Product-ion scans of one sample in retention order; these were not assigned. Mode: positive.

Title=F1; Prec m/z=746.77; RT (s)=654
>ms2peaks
[746.84,12%]
[744.83,5%]
[742.61,7%]
[730.65,6%]
[711.39,15%]
[710.38,50%]
[709.38,100%]
[693.35,15%]
[692.84,5%]
[628.43,8%]
[599.54,7%]
[494.57,6%]
[430.91,5%]
[410.13,5%]
[388.92,6%]
[362.93,7%]
[336.92,7%]
[315.07,6%]
[302.18,6%]
[282.70,6%]
[270.98,7%]
[270.85,7%]
[269.10,6%]
[251.10,6%]
[226.95,20%]
[200.95,14%]
[158.96,7%]
[128.96,7%]
END

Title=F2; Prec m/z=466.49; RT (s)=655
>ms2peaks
[466.84,8%]
[466.53,100%]
[466.49,8%]
[466.32,9%]
[466.26,9%]
[464.52,5%]
[463.43,9%]
[442.37,7%]
[428.24,8%]
[382.31,9%]
[329.19,8%]
[320.97,8%]
[271.28,8%]
[226.95,22%]
[203.14,8%]
[200.86,10%]
[184.90,10%]
[69.88,8%]
END

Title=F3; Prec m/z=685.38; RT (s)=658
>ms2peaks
[685.46,100%]
[685.37,5%]
[683.54,7%]
[683.43,9%]
[626.45,13%]
[625.44,48%]
[614.83,5%]
[610.44,5%]
[548.46,10%]
[522.59,6%]
[499.30,5%]
[498.90,5%]
[479.50,5%]
[475.46,5%]
[407.18,5%]
[403.80,5%]
[393.83,5%]
[391.28,6%]
[374.22,6%]
[369.23,7%]
[362.93,7%]
[320.86,5%]
[272.01,5%]
[244.93,5%]
[226.95,5%]
[217.58,6%]
[158.96,8%]
[153.09,5%]
END

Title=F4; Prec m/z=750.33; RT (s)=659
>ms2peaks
[750.51,3%]
[750.40,3%]
[746.84,2%]
[713.39,2%]
[712.38,20%]
[711.38,55%]
[710.39,45%]
[709.38,100%]
[696.34,2%]
[695.35,3%]
[693.35,3%]
[226.95,3%]
END

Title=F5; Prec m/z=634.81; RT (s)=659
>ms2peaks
[631.46,9%]
[613.37,8%]
[587.51,7%]
[585.39,9%]
[566.89,8%]
[536.57,7%]
[498.90,16%]
[485.34,9%]
[482.53,8%]
[454.53,10%]
[432.91,9%]
[431.92,35%]
[430.91,100%]
[427.20,8%]
[364.93,8%]
[363.93,8%]
[362.92,84%]
[346.86,11%]
[311.93,8%]
[310.31,8%]
[291.74,8%]
[252.88,7%]
[226.95,98%]
[161.02,10%]
[158.96,53%]
[156.06,8%]
[153.05,7%]
[140.96,8%]
END

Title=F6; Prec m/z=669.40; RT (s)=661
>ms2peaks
[669.67,4%]
[669.46,100%]
[669.29,5%]
[666.98,7%]
[658.46,5%]
[640.95,5%]
[640.43,4%]
[621.32,4%]
[614.59,5%]
[592.82,4%]
[576.74,5%]
[532.83,4%]
[532.35,9%]
[531.06,5%]
[495.57,5%]
[430.91,8%]
[426.15,4%]
[386.18,5%]
[363.14,5%]
[362.93,7%]
[311.29,12%]
[294.97,5%]
[266.95,4%]
[250.00,4%]
[226.95,16%]
[184.89,5%]
[173.16,6%]
[158.96,20%]
END

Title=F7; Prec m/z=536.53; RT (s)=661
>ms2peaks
[536.58,100%]
[536.45,7%]
[534.57,11%]
[534.47,7%]
[533.43,12%]
[523.28,7%]
[492.55,8%]
[490.11,7%]
[468.84,7%]
[465.77,11%]
[445.29,9%]
[438.47,9%]
[404.90,8%]
[371.17,16%]
[368.39,9%]
[336.92,7%]
[319.95,10%]
[311.16,10%]
[284.29,20%]
[283.33,10%]
[282.32,8%]
[282.27,8%]
[280.87,8%]
[265.96,7%]
[264.92,8%]
[226.96,7%]
[158.96,7%]
[129.99,7%]
END

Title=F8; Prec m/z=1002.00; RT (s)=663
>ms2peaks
[1001.78,7%]
[999.65,6%]
[972.58,6%]
[966.80,6%]
[877.57,8%]
[770.88,6%]
[770.84,8%]
[764.95,6%]
[719.84,6%]
[702.87,12%]
[694.83,6%]
[522.58,7%]
[496.56,27%]
[495.57,35%]
[494.56,100%]
[456.84,10%]
[441.75,6%]
[437.18,6%]
[430.92,8%]
[422.88,6%]
[388.85,6%]
[369.22,6%]
[362.93,10%]
[339.22,5%]
[226.95,39%]
[165.13,7%]
[158.96,8%]
[129.97,6%]
END

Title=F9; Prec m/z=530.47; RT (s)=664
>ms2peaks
[530.52,100%]
[530.41,8%]
[530.38,8%]
[528.56,10%]
[528.45,8%]
[528.42,6%]
[527.84,9%]
[527.54,6%]
[496.86,8%]
[495.32,6%]
[483.37,6%]
[468.21,7%]
[463.20,9%]
[458.95,6%]
[430.91,6%]
[426.98,7%]
[362.92,5%]
[329.24,6%]
[321.87,6%]
[250.25,6%]
[230.93,6%]
[228.95,6%]
[227.96,6%]
[226.95,49%]
[221.15,6%]
[158.97,24%]
[135.01,7%]
[106.17,6%]
END

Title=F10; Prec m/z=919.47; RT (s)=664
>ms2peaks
[919.55,100%]
[799.52,12%]
[652.29,13%]
[622.27,12%]
[579.29,12%]
[578.29,16%]
[536.25,13%]
[535.24,17%]
[518.24,12%]
[506.27,27%]
[504.25,14%]
[494.58,16%]
[491.24,17%]
[481.28,12%]
[478.25,18%]
[477.25,14%]
[476.25,14%]
[463.24,15%]
[430.92,17%]
[362.92,21%]
[294.93,15%]
[243.95,14%]
[226.95,30%]
[187.86,13%]
[175.93,12%]
[158.96,16%]
[106.31,12%]
[70.39,13%]
END

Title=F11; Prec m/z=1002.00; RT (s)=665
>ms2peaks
[999.37,8%]
[997.36,8%]
[944.21,7%]
[866.50,7%]
[838.58,7%]
[728.57,10%]
[722.98,7%]
[702.65,9%]
[692.63,10%]
[638.65,7%]
[625.58,6%]
[601.84,13%]
[535.01,8%]
[522.44,6%]
[496.42,19%]
[495.42,77%]
[494.42,100%]
[456.73,10%]
[430.78,26%]
[388.74,8%]
[362.82,9%]
[361.06,8%]
[357.11,7%]
[356.03,7%]
[303.12,6%]
[252.80,6%]
[242.85,7%]
[226.88,21%]
END

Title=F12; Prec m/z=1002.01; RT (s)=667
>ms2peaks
[842.31,5%]
[835.01,4%]
[770.40,5%]
[728.35,5%]
[634.52,4%]
[601.52,4%]
[591.15,8%]
[522.28,5%]
[496.27,6%]
[495.27,19%]
[494.40,5%]
[494.27,100%]
[492.26,6%]
[479.47,4%]
[452.69,4%]
[430.65,18%]
[405.59,5%]
[388.62,6%]
[362.71,12%]
[307.82,4%]
[299.92,4%]
[294.76,8%]
[260.94,5%]
[226.82,23%]
[159.87,6%]
[158.87,4%]
[157.03,5%]
[127.29,4%]
END

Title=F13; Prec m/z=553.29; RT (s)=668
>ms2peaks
[553.55,5%]
[553.11,2%]
[553.05,18%]
[551.52,2%]
[551.30,7%]
[551.10,13%]
[551.02,6%]
[550.99,4%]
[550.71,2%]
[550.39,3%]
[550.29,7%]
[509.24,5%]
[508.24,11%]
[499.99,2%]
[498.99,10%]
[497.98,35%]
[496.98,100%]
[441.96,3%]
[440.95,9%]
[352.58,2%]
[284.12,2%]
[226.81,4%]
[191.93,2%]
END

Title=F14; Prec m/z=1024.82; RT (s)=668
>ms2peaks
[1023.31,7%]
[1021.00,8%]
[910.08,7%]
[861.26,7%]
[797.32,8%]
[707.87,7%]
[704.00,7%]
[619.08,7%]
[591.14,7%]
[578.84,7%]
[570.52,7%]
[550.27,8%]
[523.29,9%]
[522.29,31%]
[495.27,31%]
[494.32,12%]
[494.27,100%]
[486.54,9%]
[438.25,8%]
[430.65,12%]
[362.97,8%]
[362.71,8%]
[320.67,8%]
[270.82,11%]
[265.80,8%]
[226.81,21%]
[161.03,8%]
[146.03,7%]
END

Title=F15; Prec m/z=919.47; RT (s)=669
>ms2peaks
[650.89,22%]
[622.91,20%]
[621.90,45%]
[603.91,23%]
[590.90,33%]
[578.94,56%]
[577.94,100%]
[563.93,29%]
[562.93,38%]
[561.92,22%]
[548.92,46%]
[536.91,25%]
[535.92,35%]
[534.94,19%]
[534.92,46%]
[533.94,38%]
[518.96,26%]
[517.92,51%]
[507.98,19%]
[505.97,30%]
[504.96,31%]
[494.28,18%]
[490.95,42%]
[477.98,28%]
[476.98,51%]
[447.96,19%]
[226.81,44%]
[158.87,32%]
END

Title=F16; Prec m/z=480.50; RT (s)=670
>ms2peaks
[480.90,6%]
[480.33,3%]
[480.26,100%]
[478.23,3%]
[477.20,4%]
[477.10,7%]
[441.03,4%]
[435.99,5%]
[433.11,7%]
[415.02,5%]
[406.95,4%]
[342.94,6%]
[325.00,4%]
[311.90,5%]
[307.86,4%]
[297.10,5%]
[256.15,8%]
[253.66,5%]
[248.97,5%]
[243.79,4%]
[242.15,6%]
[229.09,5%]
[228.14,4%]
[226.82,5%]
[194.25,5%]
[187.55,5%]
[179.62,5%]
[98.04,4%]
END

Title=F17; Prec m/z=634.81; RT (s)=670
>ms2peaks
[635.05,11%]
[633.08,18%]
[633.04,37%]
[632.05,10%]
[631.06,18%]
[626.16,10%]
[616.22,10%]
[599.52,15%]
[570.00,10%]
[567.55,10%]
[498.60,33%]
[468.80,11%]
[463.88,10%]
[436.94,11%]
[430.66,92%]
[430.52,10%]
[416.03,15%]
[362.76,12%]
[362.71,57%]
[355.16,10%]
[294.77,13%]
[242.78,10%]
[227.82,12%]
[226.81,100%]
[158.87,56%]
[152.25,12%]
[77.12,9%]
[63.55,11%]
END

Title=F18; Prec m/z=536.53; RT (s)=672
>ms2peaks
[536.26,100%]
[534.27,12%]
[534.24,7%]
[534.02,6%]
[533.54,17%]
[533.22,10%]
[533.06,6%]
[495.00,7%]
[492.25,6%]
[474.09,6%]
[453.51,6%]
[432.68,6%]
[423.56,6%]
[410.20,5%]
[382.18,5%]
[369.78,5%]
[318.59,8%]
[286.13,5%]
[285.12,7%]
[284.12,14%]
[282.15,6%]
[270.14,6%]
[268.14,6%]
[262.97,7%]
[256.11,6%]
[184.78,5%]
[158.86,7%]
[158.06,7%]
END

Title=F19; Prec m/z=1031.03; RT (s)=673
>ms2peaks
[1030.98,8%]
[1028.98,10%]
[997.61,12%]
[986.66,8%]
[972.08,12%]
[867.26,8%]
[835.07,8%]
[773.12,8%]
[745.00,10%]
[731.93,8%]
[713.43,8%]
[596.46,8%]
[530.23,8%]
[525.27,10%]
[523.28,39%]
[522.39,10%]
[522.28,100%]
[496.28,8%]
[495.27,25%]
[494.27,58%]
[462.57,8%]
[433.67,8%]
[430.66,21%]
[368.97,9%]
[362.70,8%]
[324.90,8%]
[226.82,23%]
[128.89,9%]
END

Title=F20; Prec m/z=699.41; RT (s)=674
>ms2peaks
[699.06,100%]
[669.06,3%]
[664.04,2%]
[642.09,3%]
[641.09,3%]
[640.08,7%]
[639.07,18%]
[634.51,2%]
[613.04,3%]
[597.61,3%]
[566.55,5%]
[531.24,2%]
[498.60,6%]
[431.65,2%]
[430.65,16%]
[396.67,2%]
[372.62,3%]
[363.72,2%]
[362.71,12%]
[335.02,2%]
[319.03,2%]
[311.12,2%]
[284.75,3%]
[226.82,13%]
[216.79,3%]
[158.87,11%]
[132.53,2%]
[90.92,2%]
END

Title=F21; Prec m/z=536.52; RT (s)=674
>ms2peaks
[536.25,100%]
[534.22,8%]
[534.08,7%]
[534.01,7%]
[533.22,12%]
[533.14,6%]
[533.01,7%]
[495.14,7%]
[493.26,8%]
[492.25,10%]
[490.95,10%]
[490.18,8%]
[489.91,9%]
[450.22,6%]
[446.44,8%]
[370.92,7%]
[361.58,7%]
[352.35,7%]
[338.14,7%]
[294.76,7%]
[284.24,6%]
[284.17,6%]
[270.15,11%]
[256.11,6%]
[250.97,8%]
[250.28,7%]
[236.91,6%]
[162.84,7%]
END

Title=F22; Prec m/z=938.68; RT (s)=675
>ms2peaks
[937.01,19%]
[934.98,19%]
[924.96,16%]
[922.97,17%]
[919.97,16%]
[702.44,19%]
[643.87,25%]
[634.50,31%]
[627.89,16%]
[613.88,22%]
[584.89,23%]
[570.89,18%]
[566.91,16%]
[557.89,35%]
[556.88,25%]
[552.88,18%]
[542.87,23%]
[539.89,22%]
[523.28,22%]
[522.27,28%]
[498.91,22%]
[498.61,16%]
[495.27,18%]
[494.27,25%]
[430.65,24%]
[362.70,24%]
[349.06,16%]
[226.81,100%]
END

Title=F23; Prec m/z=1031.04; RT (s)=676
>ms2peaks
[1031.04,6%]
[962.93,6%]
[797.18,7%]
[760.36,8%]
[755.72,7%]
[731.59,6%]
[694.61,8%]
[640.96,6%]
[617.84,7%]
[607.08,8%]
[536.45,6%]
[530.22,6%]
[524.29,23%]
[523.29,42%]
[522.28,100%]
[521.93,7%]
[514.56,6%]
[508.28,7%]
[507.09,8%]
[502.96,7%]
[502.01,8%]
[495.27,13%]
[494.27,38%]
[461.07,7%]
[430.64,8%]
[362.71,10%]
[288.96,6%]
[226.82,21%]
END

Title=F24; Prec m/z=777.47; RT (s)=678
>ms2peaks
[777.08,100%]
[775.43,15%]
[774.90,10%]
[774.40,10%]
[772.95,8%]
[772.89,12%]
[741.76,8%]
[706.51,8%]
[663.01,8%]
[643.72,12%]
[631.05,8%]
[574.77,9%]
[545.89,8%]
[523.27,7%]
[522.29,7%]
[495.28,15%]
[494.27,11%]
[472.80,18%]
[438.25,8%]
[416.76,8%]
[370.97,8%]
[370.94,9%]
[324.94,7%]
[269.02,7%]
[226.82,14%]
[159.87,7%]
[158.87,15%]
[89.89,8%]
END

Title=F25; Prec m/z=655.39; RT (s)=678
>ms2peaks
[655.34,6%]
[655.06,100%]
[653.38,5%]
[651.88,6%]
[599.20,6%]
[597.08,9%]
[596.08,16%]
[595.08,40%]
[591.14,10%]
[555.09,5%]
[495.33,5%]
[430.65,8%]
[429.04,5%]
[428.79,6%]
[404.58,5%]
[352.69,5%]
[333.87,6%]
[332.75,6%]
[329.01,6%]
[303.06,5%]
[239.87,6%]
[226.82,11%]
[200.84,7%]
[174.34,8%]
[158.87,9%]
[156.90,7%]
[150.03,6%]
[109.01,6%]
END

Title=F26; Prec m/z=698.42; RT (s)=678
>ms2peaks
[698.57,84%]
[698.18,13%]
[698.07,100%]
[696.62,11%]
[696.16,17%]
[695.07,13%]
[664.56,10%]
[639.07,15%]
[633.07,10%]
[632.99,11%]
[581.08,10%]
[566.55,54%]
[555.13,11%]
[539.02,11%]
[531.45,10%]
[504.30,10%]
[498.60,34%]
[466.54,12%]
[446.46,11%]
[430.66,49%]
[362.71,47%]
[310.43,10%]
[226.82,73%]
[200.98,10%]
[184.78,10%]
[163.78,11%]
[158.87,16%]
[80.89,10%]
END

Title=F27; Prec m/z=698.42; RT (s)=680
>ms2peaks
[698.56,80%]
[698.22,9%]
[698.07,95%]
[696.23,9%]
[695.08,10%]
[655.93,10%]
[639.09,18%]
[634.49,9%]
[632.17,8%]
[583.11,15%]
[566.55,11%]
[558.54,10%]
[550.95,9%]
[458.11,9%]
[453.08,10%]
[430.65,58%]
[420.63,10%]
[406.03,11%]
[392.29,10%]
[362.70,18%]
[361.98,8%]
[311.10,16%]
[291.02,10%]
[269.30,11%]
[267.04,12%]
[265.81,10%]
[226.81,100%]
[158.87,20%]
END

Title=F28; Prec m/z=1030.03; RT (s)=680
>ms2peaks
[1030.09,14%]
[1028.03,8%]
[960.22,8%]
[899.15,8%]
[854.29,8%]
[770.40,8%]
[760.33,7%]
[738.46,8%]
[692.42,8%]
[661.04,7%]
[624.94,7%]
[624.47,7%]
[550.42,8%]
[534.11,8%]
[524.29,9%]
[523.29,22%]
[522.28,100%]
[496.27,8%]
[495.27,25%]
[494.27,84%]
[430.65,10%]
[362.71,10%]
[353.60,7%]
[325.05,8%]
[294.77,7%]
[242.77,7%]
[226.82,31%]
[158.87,11%]
END

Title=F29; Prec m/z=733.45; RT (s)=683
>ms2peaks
[733.08,100%]
[730.16,5%]
[730.07,5%]
[729.08,6%]
[699.56,6%]
[699.22,5%]
[699.04,5%]
[698.57,10%]
[698.07,10%]
[662.96,4%]
[589.14,5%]
[576.15,4%]
[566.55,4%]
[494.27,10%]
[479.03,5%]
[432.66,5%]
[430.72,5%]
[430.66,18%]
[426.70,6%]
[363.72,4%]
[362.71,10%]
[349.94,6%]
[283.14,5%]
[228.82,4%]
[226.81,24%]
[158.87,5%]
[132.90,5%]
[53.75,5%]
END

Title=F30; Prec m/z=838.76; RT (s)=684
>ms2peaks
[837.06,18%]
[772.19,7%]
[767.68,7%]
[702.45,13%]
[634.49,22%]
[567.56,7%]
[566.60,8%]
[566.55,30%]
[523.32,8%]
[499.63,7%]
[498.61,17%]
[494.27,7%]
[465.40,10%]
[437.60,7%]
[430.66,33%]
[411.08,7%]
[363.71,7%]
[362.71,13%]
[353.03,7%]
[336.90,8%]
[304.98,7%]
[294.75,7%]
[238.78,6%]
[227.82,10%]
[226.82,100%]
[200.83,9%]
[158.87,14%]
[156.05,10%]
END

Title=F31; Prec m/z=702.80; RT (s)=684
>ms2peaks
[703.13,6%]
[703.05,9%]
[701.10,7%]
[701.05,7%]
[700.97,9%]
[699.07,41%]
[698.56,35%]
[698.05,17%]
[691.07,5%]
[665.05,6%]
[640.08,7%]
[631.03,6%]
[575.00,5%]
[567.64,5%]
[566.54,8%]
[498.60,15%]
[498.39,6%]
[437.60,6%]
[431.65,7%]
[430.65,66%]
[400.99,7%]
[395.56,6%]
[362.71,14%]
[263.03,5%]
[227.82,6%]
[226.81,100%]
[158.87,14%]
[106.43,5%]
END

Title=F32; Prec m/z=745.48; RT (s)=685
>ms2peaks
[745.76,4%]
[745.11,30%]
[743.20,5%]
[710.96,5%]
[710.05,5%]
[709.95,18%]
[708.95,100%]
[708.74,4%]
[692.93,5%]
[677.18,6%]
[608.40,5%]
[605.13,4%]
[529.49,5%]
[494.27,12%]
[474.65,5%]
[430.66,8%]
[389.61,5%]
[362.71,8%]
[322.67,4%]
[312.14,5%]
[270.81,6%]
[269.71,5%]
[235.99,9%]
[234.99,5%]
[234.93,5%]
[226.82,10%]
[174.83,4%]
[136.98,5%]
END

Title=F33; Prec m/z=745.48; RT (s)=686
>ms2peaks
[745.33,33%]
[743.29,6%]
[711.15,6%]
[710.17,15%]
[709.16,100%]
[702.64,6%]
[693.14,13%]
[654.12,6%]
[653.11,6%]
[495.41,5%]
[494.42,12%]
[484.82,6%]
[472.75,14%]
[441.02,5%]
[422.58,6%]
[388.73,6%]
[362.81,8%]
[358.71,6%]
[355.07,5%]
[336.83,6%]
[333.96,6%]
[332.96,5%]
[311.84,6%]
[292.15,6%]
[261.11,6%]
[227.89,7%]
[226.88,15%]
[158.91,8%]
END

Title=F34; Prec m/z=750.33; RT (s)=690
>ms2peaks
[750.50,4%]
[750.41,2%]
[748.56,3%]
[747.86,5%]
[747.54,5%]
[746.84,9%]
[746.58,3%]
[713.39,3%]
[712.38,14%]
[711.38,48%]
[710.94,2%]
[710.38,49%]
[709.38,100%]
[696.35,2%]
[694.35,3%]
[693.46,3%]
[693.36,7%]
[681.82,2%]
[631.44,2%]
[523.30,2%]
[495.56,3%]
[491.31,2%]
[430.91,5%]
[362.93,5%]
[341.21,2%]
[294.94,3%]
[226.95,10%]
[158.97,3%]
END

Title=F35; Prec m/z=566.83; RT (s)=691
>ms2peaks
[566.88,5%]
[566.68,5%]
[566.62,24%]
[566.61,9%]
[566.50,6%]
[564.61,15%]
[564.57,5%]
[563.43,5%]
[532.37,5%]
[530.55,5%]
[520.58,6%]
[510.57,5%]
[498.90,7%]
[469.33,6%]
[464.54,6%]
[431.91,7%]
[430.92,49%]
[365.94,5%]
[363.93,9%]
[362.93,100%]
[320.86,5%]
[305.47,5%]
[294.94,22%]
[270.27,6%]
[232.35,5%]
[228.96,6%]
[226.95,99%]
[158.97,38%]
END

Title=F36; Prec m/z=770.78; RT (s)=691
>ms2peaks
[770.47,7%]
[767.60,7%]
[703.88,6%]
[634.88,13%]
[620.59,5%]
[567.89,7%]
[566.89,27%]
[499.91,6%]
[498.91,38%]
[498.78,5%]
[494.60,6%]
[473.05,5%]
[431.92,9%]
[430.91,22%]
[417.01,9%]
[382.81,6%]
[362.93,16%]
[301.22,7%]
[270.32,6%]
[263.13,6%]
[251.13,5%]
[227.96,6%]
[226.95,100%]
[226.65,7%]
[163.84,5%]
[158.97,28%]
[132.99,5%]
[47.51,8%]
END

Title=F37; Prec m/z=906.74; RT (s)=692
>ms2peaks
[873.60,7%]
[838.84,9%]
[791.61,6%]
[784.75,7%]
[779.80,6%]
[775.65,6%]
[770.85,9%]
[711.11,7%]
[702.86,10%]
[669.34,10%]
[641.12,6%]
[635.89,6%]
[634.93,6%]
[634.87,20%]
[573.25,6%]
[567.89,10%]
[532.54,6%]
[517.27,6%]
[503.02,6%]
[466.33,7%]
[459.88,6%]
[430.92,17%]
[362.93,24%]
[285.66,7%]
[226.95,100%]
[199.10,6%]
[109.94,6%]
[60.33,6%]
END

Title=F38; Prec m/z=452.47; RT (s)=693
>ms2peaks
[452.52,100%]
[452.30,7%]
[450.36,5%]
[417.26,6%]
[409.21,5%]
[385.07,5%]
[347.29,6%]
[256.30,10%]
[222.96,5%]
[216.92,9%]
[193.20,5%]
[190.98,6%]
[187.03,12%]
[108.08,6%]
END

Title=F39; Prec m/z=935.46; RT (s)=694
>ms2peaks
[935.55,100%]
[933.57,31%]
[770.85,6%]
[702.86,6%]
[694.30,12%]
[693.29,30%]
[660.80,7%]
[634.87,8%]
[608.26,7%]
[607.28,10%]
[607.25,12%]
[579.25,8%]
[566.89,8%]
[565.24,7%]
[551.25,6%]
[520.24,6%]
[505.26,13%]
[504.24,20%]
[503.24,48%]
[498.90,6%]
[495.57,7%]
[494.56,11%]
[476.25,7%]
[430.91,8%]
[362.93,12%]
[243.94,6%]
[227.95,8%]
[226.95,20%]
END

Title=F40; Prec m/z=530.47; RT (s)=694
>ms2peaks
[530.53,100%]
[530.41,4%]
[530.37,8%]
[528.55,4%]
[499.33,4%]
[496.31,4%]
[488.28,6%]
[482.53,5%]
[463.19,5%]
[458.95,4%]
[457.84,4%]
[430.91,4%]
[415.31,5%]
[399.37,4%]
[398.36,6%]
[383.74,5%]
[362.92,5%]
[284.29,4%]
[261.14,4%]
[227.27,7%]
[226.95,37%]
[174.34,4%]
[158.97,4%]
[146.11,5%]
END

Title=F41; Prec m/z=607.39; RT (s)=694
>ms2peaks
[607.45,100%]
[605.45,13%]
[604.46,23%]
[604.40,16%]
[588.61,9%]
[576.88,9%]
[564.28,9%]
[548.44,13%]
[547.43,89%]
[547.37,13%]
[508.54,14%]
[435.22,8%]
[430.92,25%]
[350.36,9%]
[337.93,8%]
[336.93,8%]
[300.86,8%]
[285.02,10%]
[284.31,10%]
[282.31,19%]
[242.85,8%]
[226.95,9%]
[221.17,9%]
[221.12,11%]
[158.96,9%]
[94.62,8%]
[77.85,12%]
[47.03,9%]
END

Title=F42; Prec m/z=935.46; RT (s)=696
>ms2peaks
[935.55,76%]
[933.57,38%]
[901.54,15%]
[859.54,6%]
[847.57,5%]
[831.55,11%]
[816.54,7%]
[694.29,19%]
[693.29,43%]
[649.30,6%]
[625.26,5%]
[608.26,11%]
[607.26,27%]
[606.27,13%]
[551.26,6%]
[547.25,5%]
[521.25,5%]
[505.24,7%]
[504.25,35%]
[503.24,100%]
[502.23,8%]
[494.57,6%]
[493.25,6%]
[480.24,5%]
[476.26,6%]
[430.91,7%]
[362.93,5%]
[226.95,20%]
END

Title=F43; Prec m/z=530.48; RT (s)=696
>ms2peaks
[530.84,7%]
[530.53,100%]
[530.34,5%]
[528.55,9%]
[528.44,5%]
[498.93,6%]
[497.32,6%]
[496.82,6%]
[430.91,6%]
[363.16,4%]
[362.92,9%]
[362.63,5%]
[352.36,6%]
[352.04,6%]
[342.31,5%]
[319.79,5%]
[294.95,6%]
[290.24,5%]
[271.16,5%]
[242.94,6%]
[233.12,5%]
[227.95,6%]
[226.95,24%]
[159.99,7%]
[158.96,20%]
[131.13,7%]
END

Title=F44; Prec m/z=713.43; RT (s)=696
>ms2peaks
[713.49,100%]
[711.41,7%]
[710.58,8%]
[709.46,8%]
[680.92,8%]
[655.48,7%]
[654.48,17%]
[653.47,37%]
[649.46,8%]
[648.58,7%]
[574.17,8%]
[566.89,7%]
[494.56,7%]
[417.39,9%]
[415.79,8%]
[372.15,7%]
[362.92,9%]
[320.18,7%]
[303.11,7%]
[302.24,7%]
[256.96,8%]
[242.93,11%]
[226.95,35%]
[158.96,7%]
[154.06,6%]
[135.09,8%]
[109.10,8%]
[58.04,8%]
END

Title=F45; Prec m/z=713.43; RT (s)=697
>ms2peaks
[713.50,100%]
[713.42,4%]
[655.49,6%]
[654.48,14%]
[653.59,5%]
[653.47,33%]
[652.99,3%]
[649.45,4%]
[640.58,3%]
[550.55,3%]
[545.45,4%]
[527.33,4%]
[509.86,3%]
[507.13,4%]
[503.80,3%]
[475.01,3%]
[430.92,5%]
[405.49,4%]
[399.15,4%]
[319.24,3%]
[273.14,3%]
[242.93,5%]
[235.13,4%]
[226.95,5%]
[225.97,4%]
[178.98,3%]
[158.96,4%]
[63.24,4%]
END

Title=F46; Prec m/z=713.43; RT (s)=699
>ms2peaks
[713.68,2%]
[713.62,2%]
[713.50,100%]
[711.79,1%]
[685.41,2%]
[655.49,3%]
[654.48,11%]
[653.55,2%]
[653.47,14%]
[645.58,1%]
[600.94,1%]
[582.87,1%]
[577.86,1%]
[577.50,2%]
[575.11,1%]
[568.90,2%]
[430.91,3%]
[371.16,1%]
[362.93,1%]
[301.13,1%]
[272.20,2%]
[257.11,1%]
[242.93,2%]
[235.13,2%]
[226.95,4%]
[175.13,1%]
[168.67,1%]
[158.97,1%]
END

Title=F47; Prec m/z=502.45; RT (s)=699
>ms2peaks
[502.71,5%]
[502.50,100%]
[502.35,7%]
[500.52,10%]
[500.29,6%]
[499.97,6%]
[499.36,5%]
[463.41,5%]
[441.02,5%]
[439.15,5%]
[430.99,5%]
[420.32,5%]
[327.99,6%]
[325.82,5%]
[321.86,5%]
[308.60,5%]
[306.82,5%]
[305.42,6%]
[302.17,5%]
[301.17,5%]
[294.94,6%]
[228.96,5%]
[227.96,5%]
[226.95,18%]
[184.89,10%]
[158.96,6%]
[143.74,6%]
[96.56,5%]
END

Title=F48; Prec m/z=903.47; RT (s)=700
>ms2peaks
[903.56,36%]
[901.64,13%]
[901.33,6%]
[886.56,15%]
[885.55,21%]
[873.61,6%]
[857.56,9%]
[853.53,9%]
[826.53,16%]
[825.54,10%]
[770.86,21%]
[702.85,17%]
[634.88,21%]
[623.29,10%]
[566.89,14%]
[531.26,7%]
[531.23,7%]
[513.51,7%]
[498.90,9%]
[441.34,8%]
[430.91,8%]
[362.92,20%]
[320.27,7%]
[294.94,15%]
[226.95,100%]
[225.94,8%]
[183.78,7%]
[158.97,8%]
END

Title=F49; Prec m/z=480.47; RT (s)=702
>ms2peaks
[480.77,2%]
[480.51,100%]
[467.24,2%]
[455.08,2%]
[422.44,2%]
[416.39,2%]
[412.38,2%]
[379.34,2%]
[369.39,2%]
[342.84,2%]
[326.35,2%]
[313.18,2%]
[299.99,2%]
[284.29,4%]
[281.42,2%]
[277.47,2%]
[270.31,2%]
[257.26,4%]
[256.33,2%]
[256.26,15%]
[255.79,2%]
[255.36,2%]
[254.28,2%]
[242.29,2%]
[231.23,2%]
[228.23,7%]
[167.30,2%]
[114.27,2%]
END

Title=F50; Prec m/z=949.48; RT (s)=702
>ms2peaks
[949.56,100%]
[846.56,9%]
[845.56,12%]
[681.29,12%]
[622.27,8%]
[594.28,11%]
[593.27,16%]
[592.26,8%]
[591.27,9%]
[591.24,8%]
[566.28,31%]
[565.28,86%]
[564.26,13%]
[552.26,9%]
[551.26,12%]
[535.26,29%]
[534.26,8%]
[517.26,8%]
[508.27,18%]
[507.26,17%]
[505.25,8%]
[504.25,10%]
[503.24,10%]
[502.24,9%]
[494.56,7%]
[479.24,23%]
[478.24,9%]
[226.94,17%]
END

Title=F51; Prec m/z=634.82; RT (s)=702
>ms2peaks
[634.91,9%]
[634.59,7%]
[634.42,15%]
[631.46,9%]
[630.68,6%]
[599.36,7%]
[591.40,7%]
[587.42,7%]
[566.88,9%]
[559.54,13%]
[498.89,13%]
[431.91,10%]
[430.91,64%]
[408.98,6%]
[397.30,8%]
[363.93,10%]
[362.93,58%]
[327.89,6%]
[294.94,11%]
[259.37,7%]
[227.96,7%]
[226.95,100%]
[226.88,9%]
[212.04,8%]
[158.96,29%]
[158.02,7%]
[153.87,6%]
[105.94,8%]
END

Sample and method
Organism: Cyanobacteria
Instrument: maXis
Preparation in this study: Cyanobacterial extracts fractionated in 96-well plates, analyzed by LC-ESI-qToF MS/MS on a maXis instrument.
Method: LC-ESI-qToF MS/MS, maXis
Title: Cyanobacteria
